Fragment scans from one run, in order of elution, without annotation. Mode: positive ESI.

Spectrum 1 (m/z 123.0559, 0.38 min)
| peak_mz | rel_int |
| ---: | ---: |
| 50.0153 | 2 |
| 51.0262 | 3 |
| 52.0206 | 4 |
| 53.0391 | 15 |
| 78.0323 | 38 |
| 79.0409 | 2 |
| 80.0474 | 100 |
| 96.0404 | 6 |
| 105.0417 | 3 |
| 106.0256 | 6 |

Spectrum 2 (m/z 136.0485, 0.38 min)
| peak_mz | rel_int |
| ---: | ---: |
| 65.0412 | 7 |
| 109.0107 | 7 |
| 136.0462 | 100 |

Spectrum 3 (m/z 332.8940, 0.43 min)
| peak_mz | rel_int |
| ---: | ---: |
| 136.9395 | 100 |
| 234.1768 | 1 |
| 234.9161 | 50 |
| 332.8939 | 22 |

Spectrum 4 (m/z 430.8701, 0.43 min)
| peak_mz | rel_int |
| ---: | ---: |
| 136.9395 | 88 |
| 234.1782 | 1 |
| 234.9169 | 100 |
| 332.8941 | 74 |
| 430.8707 | 24 |

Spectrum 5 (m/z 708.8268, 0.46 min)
| peak_mz | rel_int |
| ---: | ---: |
| 136.9396 | 15 |
| 234.9167 | 52 |
| 316.9195 | 51 |
| 317.0408 | 14 |
| 332.8944 | 58 |
| 414.8965 | 45 |
| 512.8727 | 87 |
| 528.8473 | 13 |
| 610.8486 | 100 |
| 708.8250 | 84 |

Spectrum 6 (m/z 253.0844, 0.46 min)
| peak_mz | rel_int |
| ---: | ---: |
| 101.0582 | 3 |
| 107.0873 | 5 |
| 119.0866 | 9 |
| 133.0629 | 6 |
| 135.0792 | 16 |
| 193.1248 | 3 |
| 217.1565 | 3 |
| 235.1706 | 8 |
| 236.1723 | 3 |
| 253.0862 | 100 |

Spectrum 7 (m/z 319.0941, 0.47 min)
| peak_mz | rel_int |
| ---: | ---: |
| 94.9286 | 8 |
| 122.9233 | 10 |
| 136.9394 | 84 |
| 138.9381 | 100 |
| 218.9417 | 21 |
| 220.9011 | 19 |
| 220.9412 | 54 |
| 234.9202 | 16 |
| 236.9125 | 33 |
| 274.9086 | 16 |

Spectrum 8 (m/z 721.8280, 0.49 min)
| peak_mz | rel_int |
| ---: | ---: |
| 176.8730 | 59 |
| 201.9347 | 40 |
| 207.9877 | 34 |
| 270.8246 | 29 |
| 334.8818 | 32 |
| 337.1016 | 26 |
| 425.1411 | 90 |
| 453.1700 | 48 |
| 623.6837 | 44 |
| 661.7764 | 100 |

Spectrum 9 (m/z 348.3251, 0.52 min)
| peak_mz | rel_int |
| ---: | ---: |
| 91.0560 | 3 |
| 119.0846 | 10 |
| 194.1001 | 2 |
| 228.2306 | 3 |
| 256.2614 | 4 |
| 295.1879 | 2 |
| 299.1487 | 2 |
| 313.1971 | 6 |
| 331.2112 | 4 |
| 348.3243 | 100 |

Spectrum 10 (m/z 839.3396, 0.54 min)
| peak_mz | rel_int |
| ---: | ---: |
| 425.1349 | 46 |
| 453.1658 | 100 |
| 839.3391 | 14 |

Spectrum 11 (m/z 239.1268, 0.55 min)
| peak_mz | rel_int |
| ---: | ---: |
| 59.0530 | 12 |
| 77.0410 | 9 |
| 105.0346 | 55 |
| 117.0899 | 4 |
| 123.0798 | 2 |
| 138.9412 | 2 |
| 163.0756 | 100 |
| 207.0396 | 1 |
| 207.1390 | 2 |
| 239.1283 | 28 |

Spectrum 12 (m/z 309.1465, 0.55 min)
| peak_mz | rel_int |
| ---: | ---: |
| 112.8969 | 11 |
| 136.9390 | 3 |
| 193.1286 | 1 |
| 210.8708 | 3 |
| 234.9173 | 2 |
| 248.9393 | 5 |
| 291.1080 | 2 |
| 291.1973 | 3 |
| 292.2205 | 1 |
| 309.1481 | 100 |

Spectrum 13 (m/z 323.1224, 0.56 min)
| peak_mz | rel_int |
| ---: | ---: |
| 59.0660 | 39 |
| 121.0950 | 34 |
| 133.0659 | 24 |
| 166.9533 | 45 |
| 240.0597 | 22 |
| 241.1791 | 100 |
| 251.1296 | 22 |
| 263.1255 | 23 |
| 287.2104 | 35 |
| 305.2120 | 30 |

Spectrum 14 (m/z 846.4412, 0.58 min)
| peak_mz | rel_int |
| ---: | ---: |
| 119.0857 | 12 |
| 135.0804 | 4 |
| 281.1385 | 9 |
| 295.1179 | 3 |
| 397.2007 | 3 |
| 413.8936 | 1 |
| 415.2108 | 100 |
| 432.2375 | 56 |
| 846.4406 | 24 |

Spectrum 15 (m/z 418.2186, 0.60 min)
| peak_mz | rel_int |
| ---: | ---: |
| 119.0862 | 39 |
| 120.0887 | 31 |
| 121.0949 | 10 |
| 135.0813 | 4 |
| 284.1477 | 5 |
| 383.2555 | 3 |
| 383.2798 | 4 |
| 401.2137 | 4 |
| 401.2817 | 6 |
| 418.2198 | 100 |

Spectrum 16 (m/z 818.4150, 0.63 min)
| peak_mz | rel_int |
| ---: | ---: |
| 119.0860 | 9 |
| 135.0791 | 2 |
| 267.1236 | 2 |
| 281.1373 | 6 |
| 295.1161 | 2 |
| 387.1787 | 25 |
| 404.2060 | 14 |
| 415.2108 | 100 |
| 432.2366 | 57 |
| 818.4090 | 36 |

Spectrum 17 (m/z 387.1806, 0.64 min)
| peak_mz | rel_int |
| ---: | ---: |
| 105.0703 | 44 |
| 119.0492 | 2 |
| 121.0646 | 9 |
| 147.0660 | 2 |
| 175.0151 | 12 |
| 267.1219 | 5 |
| 275.0688 | 4 |
| 281.0999 | 2 |
| 331.1299 | 37 |
| 387.1844 | 100 |

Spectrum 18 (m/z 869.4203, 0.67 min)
| peak_mz | rel_int |
| ---: | ---: |
| 453.1666 | 57 |
| 454.1705 | 76 |
| 455.1677 | 100 |

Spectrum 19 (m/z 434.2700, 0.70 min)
| peak_mz | rel_int |
| ---: | ---: |
| 119.0859 | 49 |
| 120.0892 | 32 |
| 121.0924 | 9 |
| 135.0803 | 19 |
| 136.0839 | 14 |
| 137.0862 | 6 |
| 282.1404 | 8 |
| 283.1440 | 10 |
| 416.2145 | 6 |
| 417.2171 | 100 |

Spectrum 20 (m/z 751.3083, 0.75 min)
| peak_mz | rel_int |
| ---: | ---: |
| 337.1043 | 23 |
| 337.1809 | 1 |
| 437.1926 | 100 |
| 453.1666 | 9 |
| 751.3110 | 21 |

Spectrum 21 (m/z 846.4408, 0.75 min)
| peak_mz | rel_int |
| ---: | ---: |
| 119.0860 | 10 |
| 135.0805 | 3 |
| 281.1390 | 8 |
| 295.1174 | 2 |
| 397.1997 | 2 |
| 415.2115 | 100 |
| 432.2382 | 43 |
| 846.4419 | 19 |

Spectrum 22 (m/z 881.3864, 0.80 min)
| peak_mz | rel_int |
| ---: | ---: |
| 453.1649 | 28 |
| 467.1823 | 100 |
| 881.3838 | 25 |

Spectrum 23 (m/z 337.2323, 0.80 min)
| peak_mz | rel_int |
| ---: | ---: |
| 59.0630 | 100 |
| 127.0405 | 5 |
| 127.0521 | 5 |
| 128.0559 | 6 |
| 183.1102 | 4 |
| 201.0408 | 4 |
| 235.1875 | 4 |
| 291.2655 | 5 |
| 305.2215 | 5 |
| 320.0798 | 23 |

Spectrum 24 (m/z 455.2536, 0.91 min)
| peak_mz | rel_int |
| ---: | ---: |
| 59.0627 | 5 |
| 219.0910 | 4 |
| 247.0824 | 1 |
| 318.0873 | 100 |
| 437.1612 | 1 |
| 455.2504 | 12 |

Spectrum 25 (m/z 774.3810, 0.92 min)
| peak_mz | rel_int |
| ---: | ---: |
| 119.0844 | 8 |
| 135.0814 | 2 |
| 163.0743 | 15 |
| 281.1375 | 8 |
| 343.1552 | 21 |
| 360.1794 | 18 |
| 397.1966 | 2 |
| 415.2120 | 100 |
| 432.2372 | 41 |
| 774.3860 | 18 |

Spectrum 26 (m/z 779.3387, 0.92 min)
| peak_mz | rel_int |
| ---: | ---: |
| 365.1356 | 82 |
| 381.1103 | 7 |
| 436.1633 | 1 |
| 437.1440 | 2 |
| 437.1927 | 100 |
| 779.3405 | 37 |

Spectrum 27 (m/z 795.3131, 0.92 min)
| peak_mz | rel_int |
| ---: | ---: |
| 381.1086 | 21 |
| 453.1676 | 100 |
| 795.3120 | 10 |

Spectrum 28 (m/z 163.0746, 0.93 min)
| peak_mz | rel_int |
| ---: | ---: |
| 50.0188 | 1 |
| 51.0265 | 6 |
| 77.0399 | 60 |
| 105.0341 | 100 |
| 163.0748 | 98 |

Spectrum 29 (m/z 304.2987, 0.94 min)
| peak_mz | rel_int |
| ---: | ---: |
| 58.0674 | 2 |
| 91.0551 | 10 |
| 212.2363 | 16 |
| 304.3000 | 100 |

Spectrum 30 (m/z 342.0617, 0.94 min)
| peak_mz | rel_int |
| ---: | ---: |
| 223.1256 | 6 |
| 233.0632 | 6 |
| 279.1897 | 7 |
| 293.2084 | 7 |
| 301.1421 | 100 |
| 307.1794 | 6 |
| 307.2639 | 12 |
| 325.1971 | 14 |
| 325.2340 | 11 |
| 325.2733 | 13 |

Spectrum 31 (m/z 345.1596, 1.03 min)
| peak_mz | rel_int |
| ---: | ---: |
| 105.0346 | 35 |
| 106.0364 | 18 |
| 107.0392 | 11 |
| 163.0749 | 100 |
| 164.0774 | 99 |
| 165.0787 | 75 |
| 296.2351 | 15 |
| 310.2497 | 14 |
| 328.0784 | 36 |
| 328.2559 | 9 |

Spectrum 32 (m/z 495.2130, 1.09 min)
| peak_mz | rel_int |
| ---: | ---: |
| 104.1076 | 4 |
| 184.0729 | 35 |
| 185.0765 | 11 |
| 312.2614 | 3 |
| 435.1747 | 3 |
| 437.2023 | 3 |
| 477.2264 | 3 |
| 477.3036 | 4 |
| 477.3214 | 5 |
| 495.2132 | 100 |

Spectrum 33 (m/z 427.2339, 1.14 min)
| peak_mz | rel_int |
| ---: | ---: |
| 59.0623 | 17 |
| 88.1115 | 3 |
| 119.0840 | 3 |
| 133.0625 | 1 |
| 286.2395 | 1 |
| 319.2473 | 1 |
| 343.1182 | 1 |
| 366.9759 | 1 |
| 367.2319 | 2 |
| 427.2366 | 100 |

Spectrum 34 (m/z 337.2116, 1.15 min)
| peak_mz | rel_int |
| ---: | ---: |
| 59.0625 | 72 |
| 133.0631 | 9 |
| 157.1022 | 3 |
| 159.1136 | 3 |
| 187.1093 | 3 |
| 279.0960 | 4 |
| 279.1948 | 3 |
| 305.2122 | 3 |
| 319.2703 | 6 |
| 337.2162 | 100 |

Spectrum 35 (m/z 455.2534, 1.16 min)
| peak_mz | rel_int |
| ---: | ---: |
| 59.0622 | 33 |
| 119.0827 | 1 |
| 159.1172 | 1 |
| 219.0991 | 1 |
| 240.1546 | 1 |
| 318.0845 | 22 |
| 395.2349 | 1 |
| 402.3263 | 1 |
| 437.3450 | 1 |
| 455.2521 | 100 |

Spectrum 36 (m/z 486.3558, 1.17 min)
| peak_mz | rel_int |
| ---: | ---: |
| 71.0619 | 2 |
| 88.1130 | 35 |
| 385.1841 | 1 |
| 399.2531 | 3 |
| 433.3561 | 3 |
| 451.3639 | 4 |
| 469.2619 | 3 |
| 469.3468 | 2 |
| 469.3836 | 5 |
| 486.3570 | 100 |

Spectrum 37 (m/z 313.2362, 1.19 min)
| peak_mz | rel_int |
| ---: | ---: |
| 91.0539 | 71 |
| 149.0227 | 100 |
| 205.0843 | 35 |
| 239.0694 | 6 |
| 253.2156 | 2 |
| 263.2058 | 4 |
| 281.2116 | 5 |
| 281.2294 | 4 |
| 295.2584 | 8 |
| 313.2344 | 33 |

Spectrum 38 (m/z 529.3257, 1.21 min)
| peak_mz | rel_int |
| ---: | ---: |
| 59.0618 | 8 |
| 340.2935 | 2 |
| 386.2794 | 5 |
| 387.0507 | 2 |
| 387.2862 | 7 |
| 388.2858 | 21 |
| 470.2069 | 5 |
| 470.2354 | 1 |
| 503.1809 | 1 |
| 529.3277 | 100 |

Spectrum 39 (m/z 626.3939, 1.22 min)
| peak_mz | rel_int |
| ---: | ---: |
| 163.0759 | 1 |
| 184.0724 | 29 |
| 503.1757 | 2 |
| 505.1916 | 2 |
| 550.3291 | 3 |
| 568.3372 | 100 |
| 626.3892 | 17 |

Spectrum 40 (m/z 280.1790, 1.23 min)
| peak_mz | rel_int |
| ---: | ---: |
| 57.0718 | 1 |
| 121.0277 | 4 |
| 122.0325 | 4 |
| 149.0228 | 100 |
| 150.0264 | 99 |
| 205.0864 | 7 |
| 206.0879 | 20 |

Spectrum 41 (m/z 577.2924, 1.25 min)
| peak_mz | rel_int |
| ---: | ---: |
| 59.0613 | 4 |
| 164.0152 | 3 |
| 177.1114 | 3 |
| 419.1900 | 6 |
| 497.4385 | 9 |
| 519.2210 | 3 |
| 525.8884 | 2 |
| 534.2108 | 7 |
| 534.2436 | 2 |
| 577.2839 | 100 |

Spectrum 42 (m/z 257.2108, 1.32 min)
| peak_mz | rel_int |
| ---: | ---: |
| 89.0348 | 12 |
| 98.9758 | 6 |
| 131.0809 | 34 |
| 164.0760 | 8 |
| 173.1268 | 100 |
| 196.9533 | 7 |
| 215.1388 | 24 |
| 225.1914 | 6 |
| 239.1948 | 5 |
| 240.1388 | 11 |

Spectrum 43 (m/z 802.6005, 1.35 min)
| peak_mz | rel_int |
| ---: | ---: |
| 212.2376 | 1 |
| 331.2785 | 1 |
| 332.3298 | 100 |
| 784.4257 | 2 |
| 802.6033 | 23 |

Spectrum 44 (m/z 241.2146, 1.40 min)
| peak_mz | rel_int |
| ---: | ---: |
| 98.9750 | 100 |
| 140.0012 | 71 |
| 158.9948 | 31 |
| 159.0307 | 6 |
| 159.0465 | 7 |
| 180.9782 | 23 |
| 181.0268 | 11 |
| 200.0238 | 11 |
| 200.0551 | 8 |
| 241.2146 | 26 |

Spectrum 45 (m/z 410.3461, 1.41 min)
| peak_mz | rel_int |
| ---: | ---: |
| 59.0635 | 4 |
| 89.0600 | 12 |
| 133.0852 | 13 |
| 177.1152 | 5 |
| 239.1476 | 45 |
| 268.1671 | 4 |
| 309.1959 | 3 |
| 350.1635 | 4 |
| 393.3239 | 58 |
| 410.3510 | 100 |

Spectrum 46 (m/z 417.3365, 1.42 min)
| peak_mz | rel_int |
| ---: | ---: |
| 59.0651 | 44 |
| 74.0981 | 13 |
| 119.0848 | 16 |
| 273.1846 | 22 |
| 350.2766 | 14 |
| 382.2888 | 33 |
| 399.3393 | 38 |
| 400.2806 | 15 |
| 400.3160 | 57 |
| 417.3422 | 100 |

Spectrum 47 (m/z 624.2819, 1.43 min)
| peak_mz | rel_int |
| ---: | ---: |
| 163.0737 | 89 |
| 184.0701 | 12 |
| 221.1163 | 27 |
| 483.2497 | 20 |
| 483.3617 | 21 |
| 503.1871 | 22 |
| 542.3280 | 16 |
| 607.2306 | 20 |
| 607.2551 | 21 |
| 624.2900 | 100 |

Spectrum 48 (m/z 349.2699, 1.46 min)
| peak_mz | rel_int |
| ---: | ---: |
| 71.0605 | 4 |
| 137.0452 | 5 |
| 223.1694 | 3 |
| 267.1627 | 100 |
| 285.1754 | 10 |
| 296.9088 | 6 |
| 308.1923 | 31 |
| 314.2766 | 5 |
| 314.9340 | 6 |
| 349.2748 | 99 |

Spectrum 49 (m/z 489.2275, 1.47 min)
| peak_mz | rel_int |
| ---: | ---: |
| 59.0628 | 20 |
| 105.0679 | 6 |
| 119.0497 | 3 |
| 119.0845 | 3 |
| 120.0921 | 2 |
| 369.1742 | 4 |
| 392.3537 | 5 |
| 416.2112 | 4 |
| 429.1353 | 2 |
| 489.2248 | 100 |

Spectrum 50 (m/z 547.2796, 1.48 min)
| peak_mz | rel_int |
| ---: | ---: |
| 59.0617 | 9 |
| 119.0861 | 5 |
| 184.0716 | 60 |
| 185.0760 | 14 |
| 292.2379 | 5 |
| 383.1371 | 5 |
| 404.2397 | 5 |
| 529.3395 | 10 |
| 530.3799 | 30 |
| 547.2775 | 100 |

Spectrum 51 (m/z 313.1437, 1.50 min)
| peak_mz | rel_int |
| ---: | ---: |
| 59.0627 | 5 |
| 91.0543 | 93 |
| 95.0844 | 5 |
| 121.0295 | 6 |
| 149.0230 | 100 |
| 205.0881 | 41 |
| 253.2020 | 6 |
| 281.2433 | 10 |
| 295.2702 | 6 |
| 313.1466 | 68 |

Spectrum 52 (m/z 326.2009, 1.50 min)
| peak_mz | rel_int |
| ---: | ---: |
| 155.0309 | 8 |
| 183.1011 | 17 |
| 191.0998 | 12 |
| 267.1618 | 100 |
| 285.1684 | 65 |
| 294.2471 | 13 |
| 308.2726 | 22 |
| 309.2383 | 38 |
| 309.2651 | 11 |
| 326.1985 | 67 |

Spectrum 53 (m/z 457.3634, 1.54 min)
| peak_mz | rel_int |
| ---: | ---: |
| 57.0703 | 2 |
| 59.0625 | 33 |
| 88.1112 | 9 |
| 198.9955 | 2 |
| 296.2930 | 89 |
| 399.2504 | 7 |
| 399.3583 | 47 |
| 440.3338 | 2 |
| 455.8530 | 9 |
| 457.3667 | 100 |

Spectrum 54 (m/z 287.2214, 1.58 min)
| peak_mz | rel_int |
| ---: | ---: |
| 97.1000 | 16 |
| 121.1039 | 21 |
| 203.1385 | 55 |
| 245.1536 | 100 |
| 252.2276 | 26 |
| 255.2010 | 78 |
| 269.2176 | 27 |
| 269.2685 | 27 |
| 270.2508 | 97 |
| 273.2074 | 16 |

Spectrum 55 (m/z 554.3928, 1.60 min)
| peak_mz | rel_int |
| ---: | ---: |
| 104.1066 | 2 |
| 184.0723 | 10 |
| 478.3296 | 6 |
| 496.3381 | 100 |
| 554.3894 | 16 |

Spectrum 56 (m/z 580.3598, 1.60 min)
| peak_mz | rel_int |
| ---: | ---: |
| 124.9969 | 1 |
| 184.0719 | 33 |
| 301.1410 | 8 |
| 302.1443 | 7 |
| 399.3207 | 1 |
| 399.3439 | 1 |
| 522.3561 | 29 |
| 531.2702 | 1 |
| 578.4998 | 1 |
| 580.3582 | 100 |

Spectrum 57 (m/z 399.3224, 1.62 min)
| peak_mz | rel_int |
| ---: | ---: |
| 59.0614 | 21 |
| 199.0719 | 14 |
| 256.9651 | 10 |
| 296.2952 | 60 |
| 299.1586 | 16 |
| 317.1185 | 6 |
| 338.9579 | 10 |
| 381.3229 | 9 |
| 382.2942 | 6 |
| 399.3221 | 100 |

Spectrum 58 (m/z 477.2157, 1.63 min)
| peak_mz | rel_int |
| ---: | ---: |
| 117.0081 | 7 |
| 165.0299 | 9 |
| 183.0415 | 24 |
| 229.0025 | 66 |
| 361.1014 | 6 |
| 379.1054 | 17 |
| 417.1725 | 8 |
| 434.2328 | 10 |
| 435.1712 | 100 |
| 477.2210 | 95 |

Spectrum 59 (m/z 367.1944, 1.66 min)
| peak_mz | rel_int |
| ---: | ---: |
| 88.1123 | 25 |
| 89.1147 | 6 |
| 98.9700 | 1 |
| 119.0223 | 1 |
| 123.1211 | 1 |
| 132.9980 | 1 |
| 149.0233 | 1 |
| 280.1039 | 1 |
| 321.1969 | 1 |
| 367.1928 | 100 |

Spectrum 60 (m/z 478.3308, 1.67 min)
| peak_mz | rel_int |
| ---: | ---: |
| 229.0003 | 9 |
| 230.0065 | 4 |
| 321.0304 | 5 |
| 377.0960 | 4 |
| 405.1256 | 6 |
| 433.1524 | 8 |
| 435.2328 | 4 |
| 436.1673 | 13 |
| 461.1855 | 40 |
| 478.3297 | 100 |

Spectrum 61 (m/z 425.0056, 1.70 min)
| peak_mz | rel_int |
| ---: | ---: |
| 89.0618 | 21 |
| 133.0854 | 23 |
| 239.1492 | 100 |
| 240.1549 | 15 |
| 365.0148 | 7 |
| 367.1874 | 9 |
| 407.2728 | 12 |
| 407.3413 | 42 |
| 408.2583 | 5 |
| 408.3428 | 18 |

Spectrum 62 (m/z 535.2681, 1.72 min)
| peak_mz | rel_int |
| ---: | ---: |
| 59.0629 | 25 |
| 86.0978 | 5 |
| 104.1069 | 21 |
| 105.1090 | 8 |
| 163.0739 | 6 |
| 475.2281 | 16 |
| 475.3109 | 5 |
| 476.2221 | 100 |
| 479.2562 | 6 |
| 503.3450 | 9 |

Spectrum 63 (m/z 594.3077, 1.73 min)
| peak_mz | rel_int |
| ---: | ---: |
| 104.1095 | 2 |
| 162.9456 | 2 |
| 184.0721 | 16 |
| 419.1864 | 2 |
| 431.1853 | 4 |
| 475.2130 | 2 |
| 478.2613 | 6 |
| 534.2879 | 8 |
| 535.2820 | 4 |
| 594.3102 | 100 |

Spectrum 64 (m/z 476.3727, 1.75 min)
| peak_mz | rel_int |
| ---: | ---: |
| 85.0305 | 1 |
| 195.0024 | 1 |
| 313.2713 | 6 |
| 415.2210 | 3 |
| 433.2311 | 12 |
| 441.3234 | 5 |
| 459.2848 | 2 |
| 459.3348 | 2 |
| 474.8575 | 1 |
| 476.3713 | 100 |

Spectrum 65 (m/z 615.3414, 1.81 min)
| peak_mz | rel_int |
| ---: | ---: |
| 89.0598 | 15 |
| 133.0851 | 33 |
| 134.0883 | 9 |
| 177.1109 | 18 |
| 178.1147 | 7 |
| 221.1378 | 7 |
| 415.2524 | 87 |
| 416.2574 | 100 |
| 598.4619 | 23 |
| 615.3456 | 57 |

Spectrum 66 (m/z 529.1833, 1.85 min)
| peak_mz | rel_int |
| ---: | ---: |
| 59.0634 | 2 |
| 220.0552 | 2 |
| 336.2532 | 1 |
| 469.2720 | 1 |
| 470.3020 | 5 |
| 473.1243 | 59 |
| 487.1818 | 2 |
| 488.1897 | 4 |
| 520.3732 | 2 |
| 529.1895 | 100 |

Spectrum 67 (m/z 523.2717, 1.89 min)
| peak_mz | rel_int |
| ---: | ---: |
| 59.0621 | 14 |
| 104.1063 | 12 |
| 105.1090 | 3 |
| 184.0721 | 53 |
| 185.0771 | 14 |
| 340.2923 | 4 |
| 419.1844 | 4 |
| 463.1894 | 3 |
| 505.3438 | 27 |
| 523.2700 | 100 |

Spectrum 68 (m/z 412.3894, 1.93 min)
| peak_mz | rel_int |
| ---: | ---: |
| 59.0625 | 38 |
| 88.1077 | 4 |
| 377.2969 | 10 |
| 377.3459 | 4 |
| 394.3197 | 5 |
| 395.2766 | 4 |
| 395.3073 | 12 |
| 395.3374 | 17 |
| 395.3771 | 14 |
| 412.3864 | 100 |

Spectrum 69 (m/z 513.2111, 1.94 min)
| peak_mz | rel_int |
| ---: | ---: |
| 59.0621 | 1 |
| 104.1074 | 2 |
| 184.0721 | 4 |
| 185.0711 | 3 |
| 186.0786 | 3 |
| 187.0787 | 1 |
| 383.2765 | 1 |
| 457.1530 | 100 |
| 495.3529 | 3 |
| 513.2122 | 49 |

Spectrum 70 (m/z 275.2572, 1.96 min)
| peak_mz | rel_int |
| ---: | ---: |
| 59.0648 | 17 |
| 104.1130 | 5 |
| 107.0706 | 33 |
| 113.9562 | 19 |
| 131.0787 | 15 |
| 154.9758 | 39 |
| 183.1259 | 18 |
| 214.9586 | 7 |
| 256.9619 | 100 |
| 258.1743 | 58 |

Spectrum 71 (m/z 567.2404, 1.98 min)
| peak_mz | rel_int |
| ---: | ---: |
| 59.0628 | 12 |
| 314.2760 | 2 |
| 437.2997 | 1 |
| 485.1693 | 1 |
| 510.3479 | 1 |
| 523.1766 | 1 |
| 526.2338 | 3 |
| 548.3037 | 1 |
| 550.2753 | 1 |
| 567.2385 | 100 |

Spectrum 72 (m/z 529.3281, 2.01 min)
| peak_mz | rel_int |
| ---: | ---: |
| 104.1072 | 6 |
| 327.2903 | 4 |
| 328.2037 | 3 |
| 329.2027 | 5 |
| 445.1956 | 3 |
| 473.1205 | 5 |
| 492.2885 | 5 |
| 492.3481 | 10 |
| 499.7870 | 6 |
| 529.3273 | 100 |

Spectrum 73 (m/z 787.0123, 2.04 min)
| peak_mz | rel_int |
| ---: | ---: |
| 104.1069 | 3 |
| 473.2622 | 17 |
| 510.3440 | 3 |
| 511.3590 | 2 |
| 532.3359 | 100 |
| 533.3415 | 2 |
| 533.3764 | 1 |
| 548.3012 | 2 |
| 787.0135 | 30 |

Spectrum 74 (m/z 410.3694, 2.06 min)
| peak_mz | rel_int |
| ---: | ---: |
| 59.0620 | 23 |
| 132.1388 | 6 |
| 280.2023 | 3 |
| 369.2063 | 18 |
| 369.2304 | 10 |
| 392.3113 | 12 |
| 393.2946 | 3 |
| 393.3121 | 2 |
| 393.3380 | 2 |
| 410.3738 | 100 |

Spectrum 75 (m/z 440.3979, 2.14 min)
| peak_mz | rel_int |
| ---: | ---: |
| 85.0268 | 12 |
| 89.0591 | 17 |
| 133.0858 | 21 |
| 134.0902 | 12 |
| 177.1123 | 8 |
| 239.1492 | 57 |
| 240.1512 | 100 |
| 241.1544 | 91 |
| 422.3435 | 9 |
| 423.3595 | 100 |

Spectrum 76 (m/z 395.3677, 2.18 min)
| peak_mz | rel_int |
| ---: | ---: |
| 89.0603 | 13 |
| 133.0855 | 14 |
| 134.0901 | 4 |
| 177.1171 | 5 |
| 195.1217 | 68 |
| 196.1259 | 45 |
| 295.1954 | 6 |
| 354.2350 | 3 |
| 377.3198 | 4 |
| 378.3264 | 100 |

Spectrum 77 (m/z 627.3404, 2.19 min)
| peak_mz | rel_int |
| ---: | ---: |
| 97.0763 | 26 |
| 139.1195 | 3 |
| 228.1990 | 2 |
| 301.1414 | 3 |
| 507.2462 | 3 |
| 567.3511 | 2 |
| 609.3066 | 4 |
| 610.2349 | 7 |
| 610.2906 | 4 |
| 627.3477 | 100 |

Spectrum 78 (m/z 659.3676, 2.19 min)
| peak_mz | rel_int |
| ---: | ---: |
| 87.0555 | 25 |
| 128.1239 | 6 |
| 129.1018 | 100 |
| 301.1445 | 11 |
| 599.2744 | 6 |
| 599.2982 | 8 |
| 600.2975 | 6 |
| 601.4462 | 6 |
| 618.1740 | 8 |
| 657.2930 | 6 |

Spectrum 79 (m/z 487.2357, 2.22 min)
| peak_mz | rel_int |
| ---: | ---: |
| 151.0538 | 3 |
| 217.0960 | 8 |
| 235.1095 | 18 |
| 281.0697 | 15 |
| 427.0862 | 1 |
| 427.2086 | 2 |
| 431.1710 | 2 |
| 443.2503 | 1 |
| 444.2615 | 2 |
| 487.2355 | 100 |

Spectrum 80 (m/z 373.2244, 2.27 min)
| peak_mz | rel_int |
| ---: | ---: |
| 59.0631 | 13 |
| 245.2256 | 13 |
| 246.2291 | 26 |
| 263.2405 | 18 |
| 264.2390 | 26 |
| 295.1947 | 100 |
| 338.2799 | 33 |
| 355.2131 | 19 |
| 356.2694 | 9 |
| 356.2900 | 31 |

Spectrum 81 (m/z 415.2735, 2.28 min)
| peak_mz | rel_int |
| ---: | ---: |
| 98.9774 | 1 |
| 119.0862 | 5 |
| 295.1941 | 100 |
| 296.1960 | 2 |
| 313.2048 | 3 |
| 355.1503 | 2 |
| 355.2171 | 30 |
| 415.2789 | 14 |

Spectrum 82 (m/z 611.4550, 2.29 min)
| peak_mz | rel_int |
| ---: | ---: |
| 295.1942 | 81 |
| 313.2139 | 5 |
| 333.1792 | 2 |
| 355.2539 | 4 |
| 491.1359 | 2 |
| 524.3584 | 3 |
| 551.4349 | 100 |
| 569.4449 | 2 |
| 593.3272 | 4 |
| 611.4507 | 14 |

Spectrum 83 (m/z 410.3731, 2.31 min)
| peak_mz | rel_int |
| ---: | ---: |
| 59.0622 | 17 |
| 132.1410 | 12 |
| 309.1747 | 9 |
| 310.1615 | 9 |
| 369.2122 | 24 |
| 392.1761 | 10 |
| 393.2384 | 8 |
| 393.3014 | 19 |
| 393.3415 | 11 |
| 410.3686 | 100 |

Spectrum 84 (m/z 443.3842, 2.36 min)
| peak_mz | rel_int |
| ---: | ---: |
| 59.0618 | 100 |
| 88.1112 | 19 |
| 323.2090 | 29 |
| 323.2329 | 29 |
| 383.1687 | 48 |
| 383.2315 | 95 |
| 383.2723 | 40 |
| 390.3466 | 24 |
| 408.3490 | 25 |
| 426.3505 | 50 |

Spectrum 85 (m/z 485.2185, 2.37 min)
| peak_mz | rel_int |
| ---: | ---: |
| 59.0635 | 5 |
| 223.0502 | 9 |
| 271.2035 | 5 |
| 279.1145 | 4 |
| 324.3231 | 18 |
| 427.3868 | 19 |
| 429.1388 | 7 |
| 429.1562 | 19 |
| 429.1790 | 12 |
| 485.2209 | 100 |

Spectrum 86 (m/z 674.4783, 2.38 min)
| peak_mz | rel_int |
| ---: | ---: |
| 184.0702 | 52 |
| 383.2056 | 42 |
| 401.2132 | 38 |
| 469.3525 | 49 |
| 483.3695 | 47 |
| 546.3444 | 38 |
| 614.1616 | 29 |
| 616.1881 | 86 |
| 639.4473 | 100 |
| 657.4643 | 49 |

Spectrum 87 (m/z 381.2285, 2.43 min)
| peak_mz | rel_int |
| ---: | ---: |
| 102.1288 | 12 |
| 103.0848 | 2 |
| 103.1336 | 3 |
| 320.1893 | 3 |
| 321.2090 | 100 |
| 322.2075 | 6 |
| 339.2200 | 2 |
| 363.2848 | 3 |
| 363.3427 | 2 |
| 381.2329 | 23 |

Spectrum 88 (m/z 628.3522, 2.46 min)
| peak_mz | rel_int |
| ---: | ---: |
| 89.0610 | 3 |
| 133.0846 | 8 |
| 177.1108 | 5 |
| 415.2552 | 10 |
| 465.2358 | 21 |
| 487.2835 | 29 |
| 546.3541 | 76 |
| 568.3348 | 11 |
| 611.4748 | 31 |
| 628.3553 | 100 |

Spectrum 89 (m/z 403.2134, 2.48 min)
| peak_mz | rel_int |
| ---: | ---: |
| 59.0648 | 3 |
| 244.1903 | 2 |
| 302.1401 | 2 |
| 321.2105 | 64 |
| 336.3002 | 4 |
| 343.2028 | 9 |
| 362.2257 | 4 |
| 362.2426 | 6 |
| 386.3269 | 2 |
| 403.2138 | 100 |

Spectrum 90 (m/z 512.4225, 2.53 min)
| peak_mz | rel_int |
| ---: | ---: |
| 177.1112 | 6 |
| 327.2037 | 27 |
| 452.2274 | 4 |
| 477.3755 | 7 |
| 477.4126 | 3 |
| 494.3844 | 6 |
| 495.2139 | 4 |
| 495.3800 | 10 |
| 495.4058 | 10 |
| 512.4257 | 100 |

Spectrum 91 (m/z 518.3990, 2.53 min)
| peak_mz | rel_int |
| ---: | ---: |
| 159.0644 | 6 |
| 171.1033 | 7 |
| 227.1292 | 23 |
| 245.1384 | 10 |
| 313.2718 | 18 |
| 381.2984 | 19 |
| 441.3248 | 13 |
| 483.3684 | 100 |
| 501.3609 | 9 |
| 518.3927 | 48 |

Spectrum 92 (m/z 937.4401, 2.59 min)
| peak_mz | rel_int |
| ---: | ---: |
| 301.1408 | 38 |
| 637.3030 | 2 |
| 659.2866 | 92 |
| 937.4374 | 100 |

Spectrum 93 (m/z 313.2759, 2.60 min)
| peak_mz | rel_int |
| ---: | ---: |
| 57.0723 | 5 |
| 65.0428 | 5 |
| 91.0538 | 67 |
| 123.1120 | 6 |
| 149.0230 | 100 |
| 205.0865 | 34 |
| 239.0648 | 7 |
| 253.2231 | 8 |
| 281.2473 | 17 |
| 313.2732 | 73 |

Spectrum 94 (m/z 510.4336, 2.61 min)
| peak_mz | rel_int |
| ---: | ---: |
| 104.1065 | 3 |
| 169.1933 | 3 |
| 184.0735 | 12 |
| 213.2211 | 3 |
| 257.2477 | 3 |
| 301.2723 | 15 |
| 359.3187 | 6 |
| 492.3342 | 4 |
| 493.4098 | 36 |
| 510.4328 | 100 |

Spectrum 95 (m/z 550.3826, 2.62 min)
| peak_mz | rel_int |
| ---: | ---: |
| 104.1073 | 2 |
| 119.0841 | 5 |
| 120.0896 | 3 |
| 133.0656 | 2 |
| 184.0712 | 13 |
| 399.2116 | 3 |
| 532.3632 | 3 |
| 532.3919 | 3 |
| 533.2796 | 32 |
| 550.3838 | 100 |

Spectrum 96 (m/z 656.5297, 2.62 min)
| peak_mz | rel_int |
| ---: | ---: |
| 526.1848 | 3 |
| 527.1849 | 7 |
| 581.2426 | 1 |
| 582.2460 | 9 |
| 583.2493 | 30 |
| 637.2966 | 3 |
| 638.3106 | 3 |
| 639.3116 | 100 |
| 656.5298 | 8 |

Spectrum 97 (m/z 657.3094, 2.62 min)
| peak_mz | rel_int |
| ---: | ---: |
| 528.1880 | 4 |
| 581.2420 | 6 |
| 582.2458 | 4 |
| 583.2458 | 10 |
| 584.2508 | 27 |
| 637.3024 | 16 |
| 638.3048 | 17 |
| 639.3086 | 7 |
| 640.3144 | 100 |
| 655.3313 | 3 |

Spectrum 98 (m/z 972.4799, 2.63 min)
| peak_mz | rel_int |
| ---: | ---: |
| 525.1822 | 2 |
| 581.2415 | 13 |
| 637.3051 | 100 |
| 638.3077 | 3 |
| 654.3314 | 36 |
| 972.4800 | 32 |

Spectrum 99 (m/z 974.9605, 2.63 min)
| peak_mz | rel_int |
| ---: | ---: |
| 581.2422 | 11 |
| 637.3036 | 100 |
| 638.3014 | 8 |
| 639.3100 | 5 |
| 640.3194 | 4 |
| 654.3325 | 25 |
| 659.2851 | 70 |
| 660.2990 | 4 |
| 966.4457 | 4 |
| 974.9594 | 85 |

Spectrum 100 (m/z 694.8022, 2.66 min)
| peak_mz | rel_int |
| ---: | ---: |
| 59.0626 | 10 |
| 503.3703 | 3 |
| 525.1780 | 3 |
| 579.5350 | 100 |
| 581.2423 | 19 |
| 637.3060 | 38 |
| 656.2780 | 15 |
| 686.2906 | 17 |
| 693.1412 | 3 |
| 694.8029 | 42 |

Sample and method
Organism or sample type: Mus musculus
Study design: Tibialis anterior muscle from wild type mice and mdx/mTR mice, a model of muscular dystrophy, was profiled by metabolomics and shotgun lipidomics. The two genotype groups (6 mice each) are compared.
Method: positive mode
Material: tibialis anterior skeletal muscle
Health: muscular dystrophy model
Genotype: mdx/mTR mutant
Title: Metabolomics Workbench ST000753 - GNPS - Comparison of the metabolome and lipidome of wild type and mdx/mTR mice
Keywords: Metabolomics Workbench, ST000753, MS analysis
MassIVE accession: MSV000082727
